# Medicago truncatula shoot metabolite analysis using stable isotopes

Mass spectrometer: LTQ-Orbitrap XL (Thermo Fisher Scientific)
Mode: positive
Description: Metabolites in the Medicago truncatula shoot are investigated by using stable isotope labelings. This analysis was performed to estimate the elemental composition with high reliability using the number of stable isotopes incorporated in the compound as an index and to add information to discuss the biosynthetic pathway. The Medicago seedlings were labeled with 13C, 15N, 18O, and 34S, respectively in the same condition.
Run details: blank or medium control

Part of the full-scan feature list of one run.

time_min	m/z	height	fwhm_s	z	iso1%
48.31	771.574	8.0e3	45	-	-
48.31	801.585	8.0e3	21	-	-
48.35	546.401	3.2e4	25	-	-
48.35	454.281	2.7e4	34	-	-
48.35	551.356	1.1e4	28	-	-
48.35	744.584	1.1e4	29	-	-
48.38	540.302	1.0e4	36	-	-
48.38	125.071	8.2e3	13	-	-
48.42	782.551	1.9e4	38	-	-
48.42	200.335	1.4e4	19	-	-
48.42	779.614	9.4e3	34	-	-
48.45	758.547	2.4e4	72	-	-
48.45	439.195	1.1e4	42	-	-
48.45	528.302	1.1e4	68	-	-
48.45	851.758	8.5e3	26	-	-
48.45	468.281	8.5e3	13	-	-
48.45	346.223	7.7e3	13	-	-
48.45	547.405	7.7e3	21	-	-
48.49	507.330	1.4e4	15	-	-
48.49	141.091	1.0e4	49	-	-
48.49	799.671	9.3e3	47	-	-
48.49	364.197	8.6e3	47	-	-
48.49	295.227	8.3e3	34	-	-
48.49	569.258	8.3e3	13	-	-
48.49	378.249	8.1e3	28	-	-
48.49	564.339	8.1e3	38	-	-
48.52	502.375	2.1e4	26	-	-
48.52	319.225	1.7e4	15	-	-
48.52	865.530	1.3e4	226	-	-
48.52	639.557	1.2e4	256	-	-
48.52	314.269	1.0e4	13	-	-
48.52	484.276	9.1e3	15	-	-
48.52	295.152	8.2e3	15	-	-
48.52	322.186	8.0e3	32	-	-
48.52	778.537	7.7e3	15	-	-
48.52	731.543	7.7e3	11	-	-
48.56	674.318	1.0e4	13	-	-
48.56	789.549	9.2e3	17	-	-
48.59	806.556	1.1e4	64	-	-
48.59	575.487	9.4e3	21	-	-
48.59	337.274	8.6e3	17	-	-
48.59	730.529	8.1e3	42	-	-
48.63	458.348	1.8e4	26	-	-
48.63	700.558	1.4e4	28	-	-
48.63	463.304	1.0e4	17	-	-
48.63	247.167	9.5e3	22	-	-
48.63	590.354	9.2e3	26	-	-
48.67	462.271	1.0e4	96	-	-
48.67	613.641	8.1e3	24	-	-
48.67	552.339	7.9e3	13	-	-
48.70	414.322	1.0e4	24	-	-
48.70	419.278	8.6e3	13	-	-
48.74	480.281	1.2e4	112	-	-
48.74	536.308	1.0e4	22	-	-
48.81	878.606	1.0e4	11	-	-
48.81	785.656	8.2e3	17	-	-
48.85	299.259	1.7e4	24	-	-
48.88	638.609	1.5e4	342	-	-
48.88	739.507	9.2e3	37	-	-
48.88	339.142	8.6e3	29	-	-
48.92	421.259	1.5e4	13	-	-
48.92	404.229	1.1e4	43	-	-
48.92	1455.044	1.1e4	147	1	88
48.92	780.618	9.3e3	71	-	-
48.92	592.370	9.0e3	77	-	-
48.92	157.086	8.8e3	15	-	-
48.92	325.162	8.0e3	24	-	-
48.92	654.540	7.7e3	44	-	-
48.96	656.532	1.7e4	22	-	-
48.96	443.190	1.1e4	28	-	-
48.96	590.354	1.1e4	67	-	-
48.96	723.483	9.6e3	31	-	-
48.96	534.328	9.4e3	33	-	-
48.96	525.268	9.4e3	50	-	-
48.96	508.313	9.3e3	60	-	-
48.96	311.147	8.7e3	26	-	-
48.96	712.464	8.5e3	22	-	-
48.96	627.300	8.4e3	26	-	-
48.99	834.579	2.2e4	13	1	51
48.99	782.550	1.9e4	20	-	-
48.99	409.220	1.0e4	95	-	-
48.99	305.172	8.8e3	67	-	-
48.99	107.967	8.5e3	57	-	-
48.99	564.339	8.5e3	29	-	-
48.99	746.340	8.2e3	22	-	-
48.99	409.184	8.0e3	33	-	-
49.03	272.259	3.0e4	22	-	-
49.03	758.607	1.4e4	33	-	-
49.03	390.213	1.2e4	31	-	-
49.03	607.295	1.0e4	74	-	-
49.03	125.071	9.9e3	15	-	-
49.03	634.453	9.9e3	11	-	-
49.03	767.484	9.5e3	49	-	-
49.03	584.329	8.7e3	22	-	-
49.03	801.348	7.9e3	74	-	-
49.07	802.537	8.0e3	43	-	-
49.10	403.233	2.7e4	13	-	-
49.10	612.505	1.6e4	31	-	-
49.10	807.572	8.5e3	13	-	-
49.14	413.267	2.1e4	36	-	-
49.14	404.265	8.5e3	20	-	-
49.14	781.621	8.3e3	29	-	-
49.18	571.310	9.1e3	31	-	-
49.18	378.249	8.7e3	24	-	-
49.21	580.334	9.3e3	42	-	-
49.21	614.485	8.5e3	29	-	-
49.21	397.239	8.1e3	14	-	-
49.25	945.448	1.1e4	11	-	-
49.33	339.290	2.2e4	18	-	-
49.33	361.272	1.2e4	9	-	-
49.33	440.268	1.0e4	34	-	-
49.33	144.077	8.3e3	11	-	-
49.33	346.272	8.0e3	9	-	-
49.36	746.527	3.3e4	16	-	-
49.36	724.507	1.0e4	14	-	-
49.36	624.360	8.7e3	18	-	-
49.36	141.091	8.1e3	16	-	-
49.36	741.445	7.9e3	23	-	-
49.40	960.461	1.3e4	13	-	-
49.40	502.375	1.2e4	25	-	-
49.40	632.420	1.1e4	45	-	-
49.40	324.202	9.0e3	33	-	-
49.40	615.336	8.2e3	16	-	-
49.44	488.301	2.5e4	36	-	-
49.44	642.631	1.8e4	102	1	44
49.44	574.367	1.8e4	34	-	-
49.44	568.479	1.6e4	31	-	-
49.44	560.387	1.5e4	34	-	-
49.44	820.600	1.5e4	11	-	-
49.44	467.263	1.2e4	20	-	-
49.44	643.331	1.1e4	27	-	-
49.44	552.339	1.1e4	25	-	-
49.44	497.273	9.0e3	51	-	-
49.44	746.507	8.9e3	36	-	-
49.44	382.244	8.5e3	69	-	-
49.44	789.549	7.9e3	16	-	-
49.48	524.453	1.5e4	27	-	-
49.48	613.181	1.4e4	172	-	-
49.48	545.351	1.4e4	29	-	-
49.48	200.337	1.3e4	29	-	-
49.48	427.213	1.2e4	199	-	-
49.48	758.598	1.2e4	29	-	-
49.48	713.494	1.1e4	327	-	-
49.48	528.302	9.9e3	57	-	-
49.48	601.284	9.1e3	51	-	-
49.48	800.582	8.2e3	34	-	-
49.48	619.294	8.0e3	22	-	-
49.51	985.384	3.2e4	11	1	65
49.51	172.116	1.6e4	38	-	-
49.51	345.152	9.4e3	72	-	-
49.51	323.147	7.8e3	23	-	-
49.55	776.573	1.4e4	16	-	-
49.55	383.071	9.8e3	18	-	-
49.55	398.239	9.0e3	18	-	-
49.59	758.538	1.3e4	40	-	-
49.59	399.163	8.3e3	20	-	-
49.63	524.308	1.5e4	412	-	-
49.63	228.232	1.5e4	13	-	-
49.63	441.247	8.4e3	29	-	-
49.66	423.200	1.2e4	236	-	-
49.66	570.458	9.5e3	34	-	-
49.66	781.621	8.7e3	78	-	-
49.66	584.329	8.4e3	20	-	-
49.66	758.607	8.0e3	36	-	-
49.70	421.259	2.2e4	9	-	-
49.70	498.328	9.0e3	38	-	-
49.70	717.426	8.6e3	20	-	-
49.70	404.229	8.0e3	29	-	-
49.74	732.547	2.2e4	9	-	-
49.74	464.250	1.2e4	96	-	-
49.74	758.544	1.1e4	27	-	-
49.74	125.090	1.1e4	126	-	-
49.74	719.487	9.6e3	27	-	-
49.74	687.357	9.1e3	63	-	-
49.74	624.360	8.2e3	20	-	-
49.74	472.224	8.2e3	14	-	-
49.74	309.131	8.0e3	42	-	-
49.74	615.300	7.7e3	59	-	-
49.77	468.281	8.9e3	166	-	-
49.81	610.578	1.3e4	93	-	-
49.81	802.537	1.2e4	57	-	-
49.81	223.064	1.1e4	9	-	-
49.81	509.237	9.1e3	27	-	-
49.81	525.232	8.0e3	45	-	-
49.85	445.121	2.0e4	16	-	-
49.85	359.126	2.0e4	11	-	-
49.85	480.158	1.6e4	9	-	-
49.85	865.363	1.3e4	16	-	-
49.85	526.432	1.1e4	47	-	-
49.89	688.522	3.3e4	11	-	-
49.89	704.569	1.0e4	63	-	-
49.89	505.226	8.4e3	14	-	-
49.89	536.307	8.1e3	31	-	-
49.89	188.625	7.9e3	11	-	-
49.96	846.580	1.4e4	25	-	-
49.96	552.339	8.7e3	23	-	-
50.00	1095.859	1.2e4	185	-	-
50.00	355.173	9.5e3	45	-	-
50.00	337.163	8.1e3	23	-	-
50.04	409.184	9.8e3	61	-	-
